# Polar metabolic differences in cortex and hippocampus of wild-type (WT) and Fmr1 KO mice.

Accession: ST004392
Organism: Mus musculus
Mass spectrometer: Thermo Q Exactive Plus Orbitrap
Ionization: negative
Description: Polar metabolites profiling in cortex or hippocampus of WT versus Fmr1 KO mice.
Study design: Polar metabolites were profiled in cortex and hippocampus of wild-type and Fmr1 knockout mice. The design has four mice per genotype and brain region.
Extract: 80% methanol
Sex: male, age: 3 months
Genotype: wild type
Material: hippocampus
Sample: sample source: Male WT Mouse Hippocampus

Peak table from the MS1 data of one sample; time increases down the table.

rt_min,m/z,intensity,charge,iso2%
10.13,372.039,3.4e4,-,-
10.13,259.094,3.3e4,-,-
10.13,133.991,3.0e4,-,-
10.13,73.468,3.0e4,-,-
10.13,156.029,2.9e4,-,-
10.13,465.150,7.0e4,-,-
10.13,576.090,5.8e4,-,-
10.13,620.020,4.8e4,-,-
10.13,314.019,4.7e4,-,-
10.13,602.247,3.7e4,-,-
10.13,324.919,3.2e4,-,-
10.13,453.020,3.1e4,-,-
10.15,282.020,2.3e5,-,-
10.15,152.985,1.5e5,-,-
10.15,460.028,1.5e5,-,-
10.15,96.976,9.2e4,-,-
10.15,155.045,8.2e4,-,-
10.15,236.988,6.8e4,-,-
10.15,519.994,4.6e4,-,-
10.15,150.041,3.7e4,-,-
10.15,164.071,3.6e4,-,-
10.15,356.721,3.4e4,-,-
10.15,71.268,3.2e4,-,-
10.15,288.080,3.2e4,-,-
10.15,220.146,3.2e4,-,-
10.15,401.087,3.1e4,-,-
10.15,166.065,3.0e4,-,-
10.15,122.032,3.0e4,-,-
10.16,241.083,1.0e5,-,-
10.16,643.291,9.5e4,1,-
10.16,406.183,3.3e4,-,-
10.16,303.257,2.9e4,-,-
10.18,629.275,1.8e5,1,-
10.18,303.069,1.6e5,-,-
10.18,262.963,1.0e5,-,-
10.18,83.024,9.5e4,-,-
10.18,166.974,7.1e4,-,-
10.18,462.030,5.0e4,-,-
10.18,400.993,3.4e4,-,-
10.18,302.914,3.4e4,-,-
10.18,615.260,1.8e5,1,-
10.18,286.070,9.0e4,-,-
10.18,601.244,8.5e4,-,-
10.20,180.521,2.7e5,-,-
10.20,536.069,1.4e5,-,-
10.20,103.039,3.5e4,-,-
10.21,579.987,5.4e4,-,-
10.21,502.984,3.3e4,-,-
10.21,681.073,3.0e4,-,-
10.23,182.996,1.3e5,-,-
10.23,393.008,6.9e4,-,-
10.23,318.094,3.9e4,-,-
10.23,74.989,3.9e4,-,-
10.23,303.252,3.0e4,-,-
10.23,86.023,3.0e4,-,-
10.23,282.084,1.2e5,-,-
10.23,481.050,8.3e4,-,-
10.23,440.028,7.3e4,-,-
10.23,426.084,3.6e4,-,-
10.25,725.110,1.2e5,1,-
10.25,131.070,3.2e4,-,-
10.25,384.032,1.4e5,-,-
10.27,667.144,5.2e4,-,-
10.27,195.991,5.2e4,-,-
10.27,362.032,4.4e4,-,-
10.27,151.539,4.0e4,-,-
10.27,154.974,3.5e4,-,-
10.27,511.105,3.4e4,-,-
10.28,285.052,4.2e4,-,-
10.30,130.032,2.9e5,-,-
10.30,380.015,1.1e5,1,-
10.30,244.046,4.8e4,-,-
10.30,688.124,4.1e4,-,-
10.30,133.991,3.2e4,-,-
10.30,666.142,1.9e5,-,-
10.30,548.044,3.7e4,-,-
10.30,570.242,3.0e4,-,-
10.32,151.037,2.8e5,-,-
10.32,130.050,2.4e5,-,-
10.32,356.387,8.3e4,-,-
10.32,114.018,8.1e4,-,-
10.32,112.039,6.5e4,-,-
10.32,129.038,6.4e4,-,-
10.32,156.029,4.6e4,-,-
10.32,163.061,4.3e4,-,-
10.32,156.066,4.1e4,-,-
10.32,261.007,3.8e4,-,-
10.32,500.083,3.8e4,1,-
10.32,302.910,3.3e4,-,-
10.32,105.018,3.1e4,-,-
10.32,127.050,3.1e4,-,-
10.33,535.085,3.3e5,-,-
10.33,346.056,1.8e5,1,-
10.33,428.098,6.3e4,-,-
10.33,429.082,3.4e4,-,-
10.35,107.035,2.1e5,-,-
10.35,425.081,1.9e5,-,-
10.35,108.037,5.6e4,-,-
10.35,145.050,5.5e4,-,-
10.35,148.051,4.1e4,-,-
10.35,136.050,4.1e4,-,-
10.35,495.111,2.9e4,-,-
10.35,622.081,8.0e4,-,-
10.37,325.065,2.1e5,-,-
10.37,535.586,1.4e5,2,-
10.37,491.081,9.8e4,-,-
10.37,200.056,9.2e4,-,-
10.37,286.070,7.7e4,-,-
10.37,370.978,5.4e4,-,-
10.37,303.029,5.1e4,-,-
10.37,126.030,5.0e4,-,-
10.37,513.022,4.6e4,-,-
10.37,129.042,3.8e4,-,-
10.37,629.157,3.4e4,-,-
10.37,125.096,3.3e4,-,-
10.37,241.059,3.1e5,1,-
10.37,569.239,8.8e4,-,-
10.37,325.053,4.2e4,-,-
10.37,285.094,3.3e4,-,-
10.39,371.538,8.4e4,-,-
10.39,459.066,5.6e4,-,-
10.39,546.106,5.1e4,-,-
10.39,381.061,3.6e4,-,-
10.40,326.069,3.0e4,-,-
10.42,121.028,3.0e5,-,-
10.42,423.042,1.1e5,-,-
10.44,130.050,1.3e5,-,-
10.45,445.014,9.9e4,-,-
10.45,276.092,6.0e4,1,-
10.47,545.103,2.5e5,-,-
10.47,402.011,7.6e4,-,-
10.47,242.015,3.3e4,-,-
10.47,332.532,3.7e4,-,-
10.47,593.159,3.0e4,-,-
10.49,166.065,3.8e4,-,-
10.49,402.080,3.2e4,-,-
10.50,243.062,6.0e4,-,-
10.50,416.966,5.3e4,-,-
10.50,501.042,3.9e4,-,-
10.51,80.964,6.2e4,-,-
10.51,744.085,4.9e4,-,-
10.52,475.061,3.7e4,-,-
10.54,143.107,2.8e5,-,-
10.54,666.072,6.6e4,-,-
10.54,332.031,1.5e5,-,-
10.56,118.950,6.7e4,-,-
10.56,312.891,5.8e4,-,-
10.56,398.955,4.8e4,-,-
10.56,549.098,3.2e4,-,-
10.57,665.069,3.2e5,-,-
10.57,378.981,6.2e4,-,-
10.57,687.051,3.6e4,-,-
10.59,457.050,4.4e4,-,-
10.59,314.965,2.9e4,-,-
10.59,260.026,2.2e5,-,-
10.59,290.071,8.5e4,1,-
10.61,354.008,9.3e4,1,-
10.61,281.004,7.8e4,-,-
10.61,190.035,5.0e4,-,-
10.62,304.079,8.8e4,-,-
10.62,318.989,6.3e4,-,-
10.62,341.109,3.0e4,-,-
10.64,130.086,1.8e5,-,-
10.64,234.913,1.3e5,-,-
10.64,80.964,7.4e4,-,-
10.64,414.977,6.3e4,1,-
10.64,149.008,5.0e4,-,-
10.64,118.997,3.7e4,-,-
10.64,337.000,2.0e5,-,-
10.64,519.052,1.4e5,1,-
10.66,145.051,1.2e5,-,-
10.66,252.924,8.4e4,-,-
10.66,130.040,8.2e4,-,-
10.66,338.066,4.9e4,1,-
10.66,93.008,3.9e4,-,-
10.66,107.024,3.3e4,-,-
10.66,348.105,2.9e4,-,-
10.68,121.040,2.1e5,-,-
10.68,175.998,1.1e5,-,-
10.68,209.030,1.0e5,-,-
10.68,163.061,1.0e5,-,-
10.68,148.963,9.9e4,-,-
10.68,105.045,6.5e4,-,-
10.68,187.024,6.3e4,-,-
10.68,374.986,6.1e4,-,-
10.68,427.005,5.8e4,-,-
10.68,186.078,5.3e4,-,-
10.68,162.066,4.8e4,-,-
10.68,124.050,3.9e4,-,-
10.68,567.067,3.8e4,1,-
10.68,99.044,3.0e4,-,-
10.68,86.023,2.9e4,-,-
10.69,254.991,5.4e4,-,-
10.69,518.085,3.8e4,1,-
10.71,130.050,2.5e5,-,-
10.71,111.007,1.6e5,-,-
10.71,165.040,1.6e5,-,-
10.71,272.089,9.7e4,-,-
10.71,114.018,7.8e4,-,-
10.71,189.077,4.1e4,-,-
